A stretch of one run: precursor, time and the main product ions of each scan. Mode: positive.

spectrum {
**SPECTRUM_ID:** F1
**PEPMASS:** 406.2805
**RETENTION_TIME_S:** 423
#mz,Intensity
97.064,2.5
99.044,2.1
123.116,2.8
130.159,7.2
135.080,2.3
206.116,6.6
209.116,15.5
220.107,7.4
221.116,11.2
267.191,2.7
304.164,100.0
306.179,2.9
322.175,59.0
360.226,4.0
361.127,4.1
361.230,7.8
378.238,2.2
388.224,5.5
}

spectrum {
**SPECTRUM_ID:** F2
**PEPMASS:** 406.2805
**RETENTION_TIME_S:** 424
#mz,Intensity
209.131,2.7
221.159,3.4
304.165,100.0
305.109,1.9
306.206,3.4
322.270,4.1
343.152,2.1
346.202,2.4
348.302,4.9
360.218,6.0
361.204,10.0
370.323,4.6
371.257,3.5
374.270,3.8
387.415,2.6
388.303,31.0
389.189,42.1
406.275,11.0
}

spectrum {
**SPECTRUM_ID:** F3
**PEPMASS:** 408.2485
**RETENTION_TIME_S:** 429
#mz,Intensity
292.221,100.0
305.176,1.1
306.261,1.2
308.209,6.7
332.255,24.4
360.260,12.3
361.231,5.0
362.311,1.6
373.258,1.3
389.331,1.0
390.263,5.9
391.278,3.8
}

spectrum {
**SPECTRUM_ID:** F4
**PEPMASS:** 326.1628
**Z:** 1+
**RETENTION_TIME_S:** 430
#mz,Intensity
207.101,12.1
221.243,5.7
238.300,4.8
243.186,27.3
252.197,9.2
253.162,7.7
266.150,15.0
267.229,7.1
280.260,8.6
281.294,17.6
284.247,11.0
290.230,11.4
291.248,14.1
294.214,28.3
298.227,25.8
308.251,100.0
309.161,48.4
311.358,4.5
}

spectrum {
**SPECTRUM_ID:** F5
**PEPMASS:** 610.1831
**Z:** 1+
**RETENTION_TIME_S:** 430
#mz,Intensity
147.066,1.0
149.044,16.6
167.055,4.6
221.083,24.4
225.042,2.3
239.094,15.3
266.998,3.4
281.050,12.6
285.009,28.0
299.061,21.1
326.964,1.1
344.975,4.7
355.069,100.0
373.079,1.4
400.983,10.1
415.035,10.2
418.994,7.6
489.054,2.3
}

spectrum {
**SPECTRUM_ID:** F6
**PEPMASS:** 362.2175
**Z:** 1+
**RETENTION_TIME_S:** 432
#mz,Intensity
97.064,17.4
99.044,16.3
113.059,10.3
209.128,9.6
278.063,100.0
278.185,13.1
279.047,94.7
279.170,28.8
288.048,20.1
288.170,27.4
292.201,94.5
320.197,39.6
344.233,76.6
}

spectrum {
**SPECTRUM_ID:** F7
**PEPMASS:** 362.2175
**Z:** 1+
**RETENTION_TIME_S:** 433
#mz,Intensity
97.066,9.3
99.030,8.9
101.121,7.4
111.055,6.2
113.019,12.2
115.101,5.9
123.075,7.9
157.059,8.3
169.103,18.3
232.209,5.9
279.234,5.9
292.361,5.6
295.304,5.3
320.278,5.1
327.254,11.8
330.266,11.0
344.353,57.4
345.250,100.0
}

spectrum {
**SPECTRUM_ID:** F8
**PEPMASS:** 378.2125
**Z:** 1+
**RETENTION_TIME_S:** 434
#mz,Intensity
99.039,7.9
102.121,68.5
113.137,8.1
123.159,7.5
239.264,15.1
248.227,6.9
292.337,11.7
294.196,16.4
295.307,5.8
304.324,7.8
318.341,5.7
332.320,8.8
342.372,5.7
346.222,18.6
350.411,7.7
359.418,7.3
360.281,100.0
361.237,73.3
}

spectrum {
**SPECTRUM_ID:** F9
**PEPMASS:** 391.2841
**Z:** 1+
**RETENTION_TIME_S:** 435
#mz,Intensity
113.098,18.7
148.979,53.4
167.005,11.7
261.044,21.6
279.145,73.6
289.182,22.3
307.227,7.4
331.109,6.6
333.261,8.1
335.285,6.9
345.302,9.4
347.334,4.5
355.306,6.4
359.201,17.2
363.342,4.9
373.232,100.0
374.278,27.3
391.287,68.8
}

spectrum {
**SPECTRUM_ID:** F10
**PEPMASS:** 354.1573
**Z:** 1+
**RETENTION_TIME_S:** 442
#mz,Intensity
214.242,7.1
222.139,10.5
235.086,6.6
252.161,7.0
270.221,7.8
271.145,7.4
279.208,7.3
280.187,13.0
294.262,16.4
295.212,6.2
296.142,8.9
309.269,8.2
318.247,11.2
319.299,7.3
322.263,10.3
335.291,16.0
336.246,100.0
337.221,25.3
}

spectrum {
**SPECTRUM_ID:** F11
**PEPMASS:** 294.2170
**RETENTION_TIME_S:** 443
#mz,Intensity
163.979,34.2
172.087,5.0
178.211,3.6
182.089,30.1
192.081,4.3
209.942,6.7
220.208,14.2
230.166,7.5
234.221,12.0
235.180,4.6
236.121,5.8
237.096,5.7
238.163,27.5
258.161,12.3
262.199,9.9
276.167,100.0
277.209,20.1
280.116,4.1
}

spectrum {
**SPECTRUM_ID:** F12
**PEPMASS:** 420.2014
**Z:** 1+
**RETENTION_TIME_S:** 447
#mz,Intensity
97.069,4.5
220.118,9.0
283.140,11.3
292.246,30.9
318.266,10.5
320.263,5.5
336.152,9.7
360.177,8.1
361.277,4.6
362.277,8.8
369.235,7.3
374.290,15.4
375.357,12.2
385.236,10.0
388.279,15.4
389.294,4.7
402.323,50.7
403.216,100.0
}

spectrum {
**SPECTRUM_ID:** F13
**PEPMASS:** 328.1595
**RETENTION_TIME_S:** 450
#mz,Intensity
156.184,7.5
183.156,8.3
195.225,10.3
230.203,8.5
245.206,33.9
252.036,9.8
254.203,8.4
256.226,17.7
265.264,13.7
268.245,8.9
270.250,11.1
283.247,13.0
284.262,11.6
292.333,8.5
293.233,22.9
296.254,17.8
310.274,100.0
311.299,83.9
}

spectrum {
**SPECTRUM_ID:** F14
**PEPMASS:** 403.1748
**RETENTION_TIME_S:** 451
#mz,Intensity
255.159,5.9
267.183,9.6
271.209,4.3
283.254,14.8
315.154,5.1
327.296,6.7
329.248,10.5
343.139,12.2
345.316,5.4
347.226,11.0
357.192,7.4
361.348,4.0
367.298,13.9
371.254,15.7
384.367,8.3
385.253,92.2
386.195,100.0
387.122,5.0
}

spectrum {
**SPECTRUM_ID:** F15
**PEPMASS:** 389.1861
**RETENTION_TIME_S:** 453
#mz,Intensity
105.020,85.7
106.022,49.2
107.044,13.1
126.954,14.6
127.968,7.1
234.078,6.8
263.238,6.9
264.077,11.0
265.079,22.5
266.110,10.1
267.117,13.8
271.124,6.9
281.079,11.4
282.084,39.6
283.077,57.3
333.176,100.0
357.247,7.3
371.224,27.0
}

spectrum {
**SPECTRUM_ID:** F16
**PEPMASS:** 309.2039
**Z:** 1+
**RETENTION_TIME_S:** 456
#mz,Intensity
165.108,4.9
181.166,4.9
193.169,4.8
195.111,5.0
207.172,6.5
227.249,6.0
235.199,5.6
239.244,15.4
245.262,6.1
249.178,9.7
251.208,14.6
253.116,7.3
263.273,10.6
267.263,6.2
273.250,13.9
277.162,50.2
291.189,100.0
292.067,15.2
}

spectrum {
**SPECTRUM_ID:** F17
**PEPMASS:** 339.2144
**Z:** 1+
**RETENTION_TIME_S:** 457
#mz,Intensity
209.172,1.2
239.171,1.3
251.203,1.9
255.236,1.2
263.184,100.0
264.014,4.0
279.255,2.1
281.218,1.1
293.285,2.1
303.248,2.3
307.217,4.6
309.268,12.7
321.243,12.6
322.270,1.0
}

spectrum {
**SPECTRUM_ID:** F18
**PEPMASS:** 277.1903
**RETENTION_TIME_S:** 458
#mz,Intensity
123.113,4.3
149.037,37.2
155.129,5.5
179.129,4.7
189.216,4.9
203.079,31.2
204.983,13.7
217.100,15.8
219.099,11.6
221.170,18.6
231.250,10.6
232.985,4.2
235.225,16.0
241.179,8.0
245.163,42.5
249.212,10.4
259.195,100.0
260.145,5.6
}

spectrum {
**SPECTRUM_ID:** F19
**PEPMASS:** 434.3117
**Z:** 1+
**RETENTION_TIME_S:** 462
#mz,Intensity
115.080,3.4
283.155,3.6
292.209,27.7
322.012,3.9
323.022,3.5
350.298,3.7
371.300,5.7
374.426,7.8
376.309,100.0
383.334,3.2
387.456,4.3
388.258,25.3
389.243,98.6
392.306,51.1
402.311,8.9
406.348,3.3
416.182,31.5
417.219,20.0
}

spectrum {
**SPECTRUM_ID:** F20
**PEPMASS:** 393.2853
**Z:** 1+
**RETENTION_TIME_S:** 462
#mz,Intensity
118.123,2.8
137.136,3.1
162.127,3.7
164.106,8.8
167.056,3.1
204.137,4.3
218.153,4.7
222.148,7.1
292.164,3.3
308.196,19.0
309.191,2.6
310.174,22.0
320.933,3.0
324.222,3.4
332.666,3.3
376.220,6.8
376.253,8.9
377.261,100.0
}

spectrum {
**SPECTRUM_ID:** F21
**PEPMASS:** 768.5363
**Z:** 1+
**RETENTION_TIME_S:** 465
#mz,Intensity
393.396,52.5
459.484,21.3
486.393,20.9
524.297,19.3
600.907,20.8
627.671,27.8
637.384,27.9
638.594,20.2
683.530,18.6
687.839,23.6
707.305,20.5
709.325,32.5
725.564,22.9
733.363,27.6
736.490,61.9
744.210,46.0
750.534,100.0
751.507,90.4
}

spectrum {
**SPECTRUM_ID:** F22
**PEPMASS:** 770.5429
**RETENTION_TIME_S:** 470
#mz,Intensity
171.145,41.7
395.323,33.8
538.241,19.1
563.935,18.0
570.312,18.9
629.369,30.1
652.580,19.4
675.488,23.0
710.565,27.4
712.483,22.5
713.652,17.4
727.907,18.4
734.484,25.7
738.581,68.8
739.965,30.1
752.565,92.3
753.569,100.0
762.377,93.5
}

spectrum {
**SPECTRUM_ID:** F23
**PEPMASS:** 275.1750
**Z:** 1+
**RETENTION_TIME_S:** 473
#mz,Intensity
137.125,5.4
149.106,9.9
153.145,7.0
191.140,4.0
201.252,4.4
205.057,4.2
215.189,9.4
217.154,18.0
218.238,6.0
219.144,100.0
229.185,9.6
231.243,6.2
233.109,13.8
239.238,4.3
243.197,8.6
247.249,22.9
257.201,66.3
258.258,5.9
}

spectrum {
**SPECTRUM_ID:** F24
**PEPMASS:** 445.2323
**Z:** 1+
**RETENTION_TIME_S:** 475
#mz,Intensity
181.164,2.8
239.283,3.3
279.112,2.3
296.224,2.8
328.300,2.3
329.258,2.5
341.045,4.1
353.423,2.3
357.210,3.1
371.281,5.0
377.367,5.3
385.303,3.0
387.396,6.3
395.207,3.4
413.378,4.7
427.366,18.2
429.110,100.0
445.226,19.6
}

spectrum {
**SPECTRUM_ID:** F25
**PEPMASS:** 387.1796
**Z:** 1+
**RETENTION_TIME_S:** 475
#mz,Intensity
97.080,3.7
103.079,1.2
105.105,100.0
109.026,2.2
119.053,6.9
127.039,18.3
137.023,3.2
145.022,5.4
203.122,2.8
215.071,1.9
223.168,1.0
233.119,9.4
245.096,6.1
263.119,23.4
265.143,16.1
265.829,1.1
281.146,73.1
369.221,7.0
}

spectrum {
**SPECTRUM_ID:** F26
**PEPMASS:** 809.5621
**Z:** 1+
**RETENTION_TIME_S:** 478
#mz,Intensity
376.410,34.4
434.344,80.7
488.361,22.9
525.458,18.6
624.616,100.0
662.798,22.6
679.568,19.4
681.533,27.9
694.119,23.0
711.169,25.8
722.612,29.9
735.575,25.6
773.403,21.1
774.809,26.9
777.431,25.0
778.525,27.6
791.554,29.3
792.288,25.3
}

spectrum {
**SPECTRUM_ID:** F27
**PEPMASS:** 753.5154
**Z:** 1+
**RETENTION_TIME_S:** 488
#mz,Intensity
93.030,5.1
106.897,8.1
108.865,4.9
260.137,5.8
305.038,5.3
363.725,4.8
376.259,53.6
377.262,100.0
378.263,52.6
415.993,5.7
425.196,6.0
432.788,5.2
602.041,4.8
675.153,5.3
685.880,5.1
713.658,5.7
717.664,4.3
}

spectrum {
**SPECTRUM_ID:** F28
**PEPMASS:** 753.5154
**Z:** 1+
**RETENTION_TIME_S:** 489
#mz,Intensity
376.287,60.3
377.294,100.0
378.283,60.4
379.210,1.3
735.365,2.3
}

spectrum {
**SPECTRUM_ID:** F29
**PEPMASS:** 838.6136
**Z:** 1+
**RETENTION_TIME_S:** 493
#mz,Intensity
227.111,2.4
424.358,2.7
432.216,2.0
631.695,4.3
651.411,3.5
652.780,3.9
653.664,100.0
654.701,2.6
737.474,2.4
739.494,2.4
740.909,2.7
751.706,3.7
753.405,2.8
757.698,5.4
794.487,2.6
805.625,2.1
820.507,4.5
821.545,6.2
}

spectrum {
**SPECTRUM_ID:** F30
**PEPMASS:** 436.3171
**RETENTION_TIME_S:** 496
#mz,Intensity
90.945,2.3
98.984,4.4
122.140,2.3
176.112,2.2
176.207,2.2
185.032,2.2
302.174,4.8
376.259,20.3
377.262,100.0
378.261,5.5
382.942,2.0
387.884,2.7
419.205,10.7
}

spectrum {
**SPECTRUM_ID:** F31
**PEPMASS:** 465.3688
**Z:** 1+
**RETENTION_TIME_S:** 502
#mz,Intensity
102.091,83.4
106.894,64.2
140.141,77.5
269.307,50.2
293.171,77.4
305.806,43.9
376.251,100.0
}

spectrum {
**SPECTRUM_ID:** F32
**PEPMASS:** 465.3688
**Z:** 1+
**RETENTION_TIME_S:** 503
#mz,Intensity
335.143,12.0
336.061,9.9
352.414,4.4
353.351,5.5
376.299,37.6
377.335,83.3
378.384,100.0
391.293,5.7
403.379,6.8
405.184,22.1
407.338,9.6
409.289,6.8
421.336,4.6
429.431,6.1
433.265,10.8
446.388,5.1
447.397,32.6
448.522,8.0
}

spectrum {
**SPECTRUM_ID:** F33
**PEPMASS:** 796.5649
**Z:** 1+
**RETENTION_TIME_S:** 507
#mz,Intensity
399.373,16.0
421.402,19.4
466.379,19.2
548.966,15.9
589.856,17.4
611.674,40.8
619.350,15.9
671.432,17.8
738.615,21.9
743.718,16.7
753.256,46.6
760.979,28.8
764.671,45.6
765.440,25.9
766.422,25.1
776.424,20.5
778.525,100.0
779.601,35.9
}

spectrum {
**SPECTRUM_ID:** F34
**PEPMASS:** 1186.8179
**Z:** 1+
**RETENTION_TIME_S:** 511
#mz,Intensity
541.073,32.1
607.638,46.1
910.010,28.5
921.420,62.5
982.778,20.9
1028.991,8.3
1069.697,26.7
1099.785,73.9
1100.482,42.8
1101.616,16.4
1129.039,11.2
1129.708,43.1
1135.862,24.5
1143.384,32.1
1151.626,34.3
1157.872,78.9
1168.910,100.0
1169.687,58.9
}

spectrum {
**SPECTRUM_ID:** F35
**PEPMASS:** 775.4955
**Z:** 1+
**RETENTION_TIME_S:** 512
#mz,Intensity
398.303,62.5
399.255,100.0
400.242,64.2
401.133,1.8
757.411,1.4
758.511,3.1
}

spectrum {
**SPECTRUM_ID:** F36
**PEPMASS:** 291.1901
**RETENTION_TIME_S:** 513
#mz,Intensity
125.151,7.6
149.050,16.8
163.165,6.8
169.123,7.6
189.101,9.8
209.104,67.8
219.249,6.7
231.147,14.1
233.159,14.0
235.084,9.7
245.284,18.2
247.133,7.1
249.258,6.8
255.188,13.5
263.167,14.2
273.199,100.0
274.184,49.2
275.277,6.8
}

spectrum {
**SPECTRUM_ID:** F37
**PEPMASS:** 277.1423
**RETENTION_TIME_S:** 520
#mz,Intensity
149.000,79.4
177.116,7.7
203.082,100.0
205.024,38.8
217.173,5.5
219.188,5.6
220.134,4.8
221.150,15.5
231.168,7.1
234.264,4.8
235.284,5.4
241.201,4.8
245.226,8.6
247.270,17.2
249.208,13.4
259.181,84.5
}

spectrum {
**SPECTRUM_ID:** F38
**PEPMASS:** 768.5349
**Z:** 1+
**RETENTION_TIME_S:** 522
#mz,Intensity
372.360,12.9
377.284,11.8
393.339,38.6
486.228,5.4
627.888,27.6
666.261,8.6
692.621,14.2
711.177,8.4
736.441,6.1
740.443,19.0
750.449,8.5
751.647,100.0
}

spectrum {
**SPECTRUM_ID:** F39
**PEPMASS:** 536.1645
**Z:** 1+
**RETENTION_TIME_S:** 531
#mz,Intensity
147.065,3.8
149.044,67.0
167.055,19.2
221.083,10.6
223.063,8.3
225.042,8.9
239.094,7.2
281.050,60.7
283.029,2.3
285.009,1.7
299.061,100.0
324.985,1.2
326.964,8.1
341.016,6.5
344.975,33.7
355.068,2.8
359.027,13.7
415.035,13.8
}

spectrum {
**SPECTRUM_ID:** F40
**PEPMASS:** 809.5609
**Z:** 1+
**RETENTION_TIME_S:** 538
#mz,Intensity
267.292,39.1
309.309,36.6
327.261,30.2
434.397,93.6
493.521,100.0
589.560,42.5
624.628,87.8
709.391,54.5
711.901,36.6
735.630,43.9
743.675,30.7
749.404,35.3
751.405,33.8
765.519,50.1
766.472,31.0
777.490,83.8
791.550,75.4
792.267,57.9
}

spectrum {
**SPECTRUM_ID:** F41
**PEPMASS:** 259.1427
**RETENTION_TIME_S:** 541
#mz,Intensity
149.117,2.5
175.222,1.3
185.218,1.2
189.182,1.4
199.210,1.4
201.185,4.4
203.025,46.7
213.093,1.3
215.142,6.2
217.088,100.0
226.258,4.6
227.131,6.8
231.186,7.6
241.167,12.7
242.258,2.9
259.139,48.5
}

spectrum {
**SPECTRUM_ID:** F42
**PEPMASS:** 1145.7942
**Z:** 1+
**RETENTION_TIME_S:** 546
#mz,Intensity
453.777,12.6
687.545,18.9
698.589,11.5
722.525,28.7
801.591,22.3
817.595,28.5
953.385,51.8
1041.896,12.8
1058.926,94.9
1059.647,9.0
1108.615,23.8
1109.825,13.7
1113.715,58.3
1127.487,100.0
}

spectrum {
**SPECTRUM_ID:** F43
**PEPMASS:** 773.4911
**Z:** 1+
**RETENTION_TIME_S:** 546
#mz,Intensity
106.895,2.7
123.082,2.1
171.137,11.5
322.358,2.1
370.779,1.8
380.212,3.6
398.239,100.0
399.243,89.4
446.140,2.0
569.190,2.3
573.275,2.3
758.593,1.8
}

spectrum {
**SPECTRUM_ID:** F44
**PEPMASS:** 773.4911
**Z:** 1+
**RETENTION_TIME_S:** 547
#mz,Intensity
381.273,4.4
398.248,97.5
399.263,100.0
399.942,3.7
414.085,2.0
589.700,11.4
621.481,3.0
659.352,2.4
693.239,2.1
698.546,3.8
714.622,5.7
731.194,4.4
738.486,4.4
739.340,2.6
741.937,3.3
742.562,7.6
756.588,12.0
757.626,24.2
}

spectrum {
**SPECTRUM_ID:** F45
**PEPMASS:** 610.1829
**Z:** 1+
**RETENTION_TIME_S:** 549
#mz,Intensity
149.044,15.1
167.055,4.2
221.083,25.3
225.042,2.2
239.094,16.9
266.998,3.2
281.050,11.6
285.009,25.8
299.061,21.4
326.965,1.2
344.975,4.9
355.068,100.0
359.028,1.3
373.080,1.6
400.983,10.7
415.035,10.0
418.994,6.6
489.053,2.8
}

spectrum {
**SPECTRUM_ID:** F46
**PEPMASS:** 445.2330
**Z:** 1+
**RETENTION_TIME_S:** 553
#mz,Intensity
311.274,2.0
313.274,2.3
341.092,5.0
359.332,1.8
360.400,1.4
361.294,1.5
369.283,1.9
371.271,5.4
377.411,1.8
385.357,2.1
387.332,2.3
409.137,2.1
413.213,6.5
426.435,2.0
427.301,13.5
428.304,6.8
429.121,100.0
430.062,1.7
}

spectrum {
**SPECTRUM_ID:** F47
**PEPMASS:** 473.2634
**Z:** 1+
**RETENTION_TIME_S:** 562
#mz,Intensity
221.193,23.3
253.208,34.3
265.138,34.4
281.259,18.5
283.234,24.2
371.320,36.3
372.337,72.1
373.289,26.7
383.336,22.1
385.246,16.3
399.368,20.0
413.249,38.7
415.422,34.2
417.355,33.6
437.374,19.0
441.334,60.2
455.320,100.0
456.266,62.1
}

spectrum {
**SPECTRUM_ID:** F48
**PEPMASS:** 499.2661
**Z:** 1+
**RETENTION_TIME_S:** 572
#mz,Intensity
116.093,29.1
184.162,81.5
227.204,15.0
267.260,21.8
272.324,11.3
302.272,44.5
359.304,14.2
369.329,12.1
399.354,100.0
411.335,11.0
412.350,38.2
439.318,24.8
441.360,39.0
463.421,13.5
467.338,36.4
480.849,21.1
481.537,68.1
482.460,27.5
}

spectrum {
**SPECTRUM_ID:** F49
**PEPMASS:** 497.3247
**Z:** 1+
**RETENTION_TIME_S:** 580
#mz,Intensity
251.183,6.4
309.213,6.3
367.248,8.4
379.357,10.2
383.297,8.2
409.349,8.7
410.267,100.0
411.228,6.7
423.336,16.9
437.291,14.0
439.293,16.5
453.214,12.2
461.362,11.0
462.304,9.5
465.267,18.0
478.360,9.7
479.360,66.4
480.392,29.3
}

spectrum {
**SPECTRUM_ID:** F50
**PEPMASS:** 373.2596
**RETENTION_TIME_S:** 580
#mz,Intensity
235.143,3.0
271.214,3.7
273.182,3.4
289.195,2.7
297.178,4.3
299.276,7.4
300.284,3.5
313.220,7.3
315.349,3.0
316.334,4.9
317.136,20.0
327.219,8.6
328.258,2.9
337.266,2.9
341.301,7.4
355.233,82.8
356.157,100.0
357.131,6.4
}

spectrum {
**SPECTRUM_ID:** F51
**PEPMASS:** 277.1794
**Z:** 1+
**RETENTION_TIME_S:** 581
#mz,Intensity
93.070,10.4
95.085,3.7
109.101,53.4
113.096,2.0
121.028,2.8
135.080,10.2
137.096,15.7
149.022,2.2
149.059,68.8
155.106,4.6
165.090,2.0
189.127,10.4
201.127,3.5
215.142,13.6
217.158,24.6
221.116,2.4
259.168,18.5
277.176,100.0
}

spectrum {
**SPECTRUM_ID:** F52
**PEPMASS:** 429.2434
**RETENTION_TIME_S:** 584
#mz,Intensity
209.145,1.3
318.958,11.2
341.095,14.9
353.370,1.2
369.243,2.3
397.371,1.7
411.383,4.5
412.313,100.0
413.313,2.6
}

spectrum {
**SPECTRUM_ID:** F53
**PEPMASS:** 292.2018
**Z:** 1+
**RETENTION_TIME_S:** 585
#mz,Intensity
169.882,6.7
190.060,7.1
201.118,5.6
207.091,5.8
209.263,18.0
218.258,23.3
222.278,11.9
232.249,5.5
233.187,10.6
234.200,11.7
235.173,6.6
236.185,15.2
246.198,13.7
257.257,8.2
260.153,9.1
264.284,17.2
274.314,100.0
275.261,31.6
}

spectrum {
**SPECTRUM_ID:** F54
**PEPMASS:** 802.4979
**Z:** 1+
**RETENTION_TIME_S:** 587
#mz,Intensity
229.108,16.4
496.527,14.2
520.294,14.6
617.716,34.1
644.409,18.7
668.493,23.9
686.536,27.8
689.667,36.3
703.439,17.7
704.662,22.9
706.539,14.2
728.487,16.1
749.864,21.0
766.581,14.8
770.547,78.3
771.630,32.3
784.479,100.0
785.680,44.4
}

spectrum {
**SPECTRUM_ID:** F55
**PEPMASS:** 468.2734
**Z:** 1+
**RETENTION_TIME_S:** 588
#mz,Intensity
348.294,10.0
393.312,11.9
394.352,10.9
395.286,11.4
407.838,11.7
408.460,14.8
410.301,48.9
422.505,13.6
423.362,21.3
424.319,11.0
432.480,13.4
433.367,17.1
436.362,21.8
440.444,9.4
449.523,14.8
450.386,100.0
451.457,63.7
459.389,9.9
}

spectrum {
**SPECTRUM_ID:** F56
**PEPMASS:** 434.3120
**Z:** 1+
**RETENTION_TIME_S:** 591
#mz,Intensity
97.065,3.7
98.984,6.7
108.097,3.3
115.075,42.0
118.895,3.5
129.091,34.1
249.159,13.3
284.684,5.5
334.729,12.1
341.337,3.8
350.242,63.1
376.258,100.0
416.289,79.5
434.312,45.4
}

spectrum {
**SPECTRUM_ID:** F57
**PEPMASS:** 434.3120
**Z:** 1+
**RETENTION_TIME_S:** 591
#mz,Intensity
129.045,1.7
209.162,3.1
210.155,2.2
321.110,2.9
321.967,2.5
323.117,4.1
334.792,8.2
350.342,2.9
357.375,3.5
371.213,2.1
376.374,41.4
377.422,1.8
384.791,2.4
389.153,2.4
398.246,2.0
415.299,3.1
416.346,100.0
417.350,58.5
}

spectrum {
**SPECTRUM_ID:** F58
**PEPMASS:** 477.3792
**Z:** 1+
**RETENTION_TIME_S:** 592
#mz,Intensity
102.098,70.5
135.096,2.4
209.082,100.0
309.248,4.0
364.401,7.8
365.364,2.1
376.286,12.2
377.352,3.0
390.291,14.9
401.316,2.0
403.278,2.7
417.361,2.8
419.296,3.7
445.354,4.7
458.426,2.2
459.326,13.9
460.295,10.7
468.420,2.0
}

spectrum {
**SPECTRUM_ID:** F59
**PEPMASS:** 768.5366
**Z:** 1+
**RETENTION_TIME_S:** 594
#mz,Intensity
393.233,18.8
465.361,19.7
467.414,18.6
549.498,17.3
627.691,52.5
662.835,23.2
683.524,40.4
692.492,29.7
706.433,24.1
710.526,26.7
715.601,28.1
733.562,58.9
735.486,37.6
736.641,57.7
738.417,19.1
750.597,100.0
751.578,79.7
759.870,32.0
}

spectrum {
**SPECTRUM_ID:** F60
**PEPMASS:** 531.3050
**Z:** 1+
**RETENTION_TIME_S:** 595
#mz,Intensity
369.351,12.2
376.409,44.9
387.338,17.9
401.269,10.4
418.418,12.0
429.384,9.4
430.451,13.8
443.515,9.5
455.381,13.1
457.470,12.2
471.357,42.3
472.401,9.1
473.430,33.8
495.352,17.8
499.291,45.5
513.374,100.0
514.377,20.3
522.752,11.9
}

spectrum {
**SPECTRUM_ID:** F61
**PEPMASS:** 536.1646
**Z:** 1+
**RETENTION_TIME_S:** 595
#mz,Intensity
147.065,2.8
149.044,53.2
167.055,15.6
221.083,10.0
223.062,10.1
225.042,3.8
239.094,6.3
281.050,60.6
283.028,1.4
297.081,1.7
299.060,100.0
326.964,4.5
341.016,8.4
344.975,21.3
355.068,2.6
359.027,16.3
415.035,45.8
503.105,3.0
}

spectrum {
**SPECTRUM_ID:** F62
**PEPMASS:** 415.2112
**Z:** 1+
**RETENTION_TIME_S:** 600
#mz,Intensity
91.095,2.4
119.045,100.0
126.985,7.3
133.012,6.0
247.149,3.4
277.127,7.6
279.133,4.4
295.100,36.0
299.187,10.2
327.207,3.5
341.307,2.1
355.311,3.3
357.227,1.8
371.232,1.8
383.304,3.8
396.319,2.2
397.321,12.1
398.228,3.3
}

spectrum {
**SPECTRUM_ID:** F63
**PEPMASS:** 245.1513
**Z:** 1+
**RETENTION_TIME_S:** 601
#mz,Intensity
121.090,5.4
123.088,10.9
135.152,10.6
149.024,21.5
159.197,9.5
161.974,9.2
171.165,9.4
173.093,7.9
175.078,25.3
185.150,6.3
187.088,60.9
189.148,30.7
199.192,19.9
203.136,34.7
213.131,19.2
217.164,51.3
227.118,100.0
228.179,8.6
}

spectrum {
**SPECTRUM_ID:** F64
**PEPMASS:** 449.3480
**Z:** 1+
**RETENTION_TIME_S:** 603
#mz,Intensity
348.259,1.5
349.391,1.2
373.175,2.2
376.311,100.0
377.334,2.7
387.394,1.4
389.352,4.2
390.300,10.9
391.284,6.6
392.230,2.6
393.239,7.7
403.266,1.6
404.358,13.3
413.378,2.4
417.334,4.6
431.296,19.2
432.286,3.9
433.159,2.7
}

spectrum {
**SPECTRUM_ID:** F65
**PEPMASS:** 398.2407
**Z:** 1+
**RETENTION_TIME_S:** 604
#mz,Intensity
285.322,5.5
296.253,8.0
297.302,5.9
323.305,8.9
324.330,10.9
325.289,9.1
335.328,15.3
338.324,25.2
339.310,7.5
340.358,15.0
353.340,54.5
354.357,6.1
362.405,15.2
363.361,28.2
366.360,36.1
379.415,9.4
380.334,100.0
381.365,96.3
}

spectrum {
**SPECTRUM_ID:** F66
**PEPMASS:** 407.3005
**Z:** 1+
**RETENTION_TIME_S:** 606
#mz,Intensity
304.348,2.6
305.250,6.4
306.286,4.7
307.257,9.6
323.229,1.4
347.253,2.7
349.420,1.8
361.364,1.1
371.330,1.3
375.308,2.2
376.361,3.6
389.279,12.5
390.349,100.0
390.969,5.0
391.761,1.0
}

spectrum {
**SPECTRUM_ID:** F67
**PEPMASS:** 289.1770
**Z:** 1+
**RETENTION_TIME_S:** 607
#mz,Intensity
125.096,2.7
135.080,3.7
149.059,18.6
149.096,2.4
167.106,2.7
177.089,2.1
187.111,2.2
215.142,2.2
229.121,2.2
229.157,3.7
231.137,2.1
243.136,4.9
243.173,3.9
259.165,90.1
271.131,6.5
271.168,6.3
271.202,2.2
289.176,100.0
}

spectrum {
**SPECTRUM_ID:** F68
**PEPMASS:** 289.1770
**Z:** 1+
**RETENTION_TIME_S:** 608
#mz,Intensity
149.018,13.2
151.180,4.1
167.102,7.9
187.177,7.7
201.253,6.5
205.161,5.6
217.247,4.8
219.220,4.5
229.197,11.8
231.203,6.5
233.227,10.1
243.257,19.6
253.222,6.7
257.285,6.4
259.254,72.8
261.317,21.2
271.189,100.0
272.068,8.9
}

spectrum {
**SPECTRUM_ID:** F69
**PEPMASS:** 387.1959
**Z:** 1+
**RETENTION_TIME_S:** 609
#mz,Intensity
101.059,1.8
105.070,29.2
175.015,11.6
227.046,1.3
231.077,7.6
275.067,8.9
331.129,100.0
387.191,10.9
}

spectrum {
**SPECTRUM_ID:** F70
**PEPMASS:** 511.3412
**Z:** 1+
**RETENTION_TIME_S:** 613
#mz,Intensity
283.273,17.8
319.302,12.9
381.366,23.1
393.324,11.1
395.378,13.2
410.365,24.6
412.455,11.6
423.415,22.6
435.411,20.9
437.392,12.8
451.308,49.9
453.436,42.4
465.428,22.3
467.305,18.7
479.425,33.5
493.429,100.0
494.486,38.6
502.911,10.2
}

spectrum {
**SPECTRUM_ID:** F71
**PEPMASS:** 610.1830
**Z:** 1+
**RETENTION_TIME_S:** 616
#mz,Intensity
147.065,1.1
149.044,18.7
167.055,5.4
221.083,27.5
225.042,3.2
239.094,17.5
266.998,4.9
281.050,13.3
285.009,34.8
299.061,24.9
339.037,1.2
344.975,6.2
355.068,100.0
373.079,2.0
400.983,12.6
415.035,10.1
418.993,8.3
489.054,1.8
}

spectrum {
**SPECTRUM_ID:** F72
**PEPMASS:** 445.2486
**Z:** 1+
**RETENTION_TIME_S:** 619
#mz,Intensity
277.244,1.5
315.187,1.5
329.241,1.5
341.064,4.8
360.279,1.4
369.351,1.6
371.352,2.0
381.378,1.4
385.314,2.5
387.277,2.4
399.324,1.4
401.367,1.8
409.252,2.1
413.354,2.5
427.312,14.5
428.326,7.1
429.146,100.0
429.945,1.9
}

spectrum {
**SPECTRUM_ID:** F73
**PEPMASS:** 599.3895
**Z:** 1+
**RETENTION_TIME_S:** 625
#mz,Intensity
159.092,3.4
166.164,2.9
184.123,55.8
202.169,2.5
216.122,49.4
298.194,100.0
299.198,3.0
302.212,23.1
385.296,22.8
424.386,2.4
459.377,9.4
467.386,35.5
499.364,77.5
542.838,4.4
543.451,2.9
567.502,3.4
581.412,5.3
582.356,2.5
}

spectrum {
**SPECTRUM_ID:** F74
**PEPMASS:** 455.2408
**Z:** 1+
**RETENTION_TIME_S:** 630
#mz,Intensity
123.102,19.1
168.109,50.7
286.235,48.0
323.202,27.3
337.257,15.0
353.309,15.4
354.268,12.8
381.305,14.1
395.287,53.7
397.409,42.7
399.209,11.6
409.295,20.7
410.288,83.9
413.172,16.8
423.332,41.2
436.668,15.7
437.371,100.0
438.352,28.4
}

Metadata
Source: Homo sapiens
Instrument: LTQ Orbitrap Velos
Material: primary lung fibroblasts
Time: 0 h
Treatment: mock infection (control)
Method: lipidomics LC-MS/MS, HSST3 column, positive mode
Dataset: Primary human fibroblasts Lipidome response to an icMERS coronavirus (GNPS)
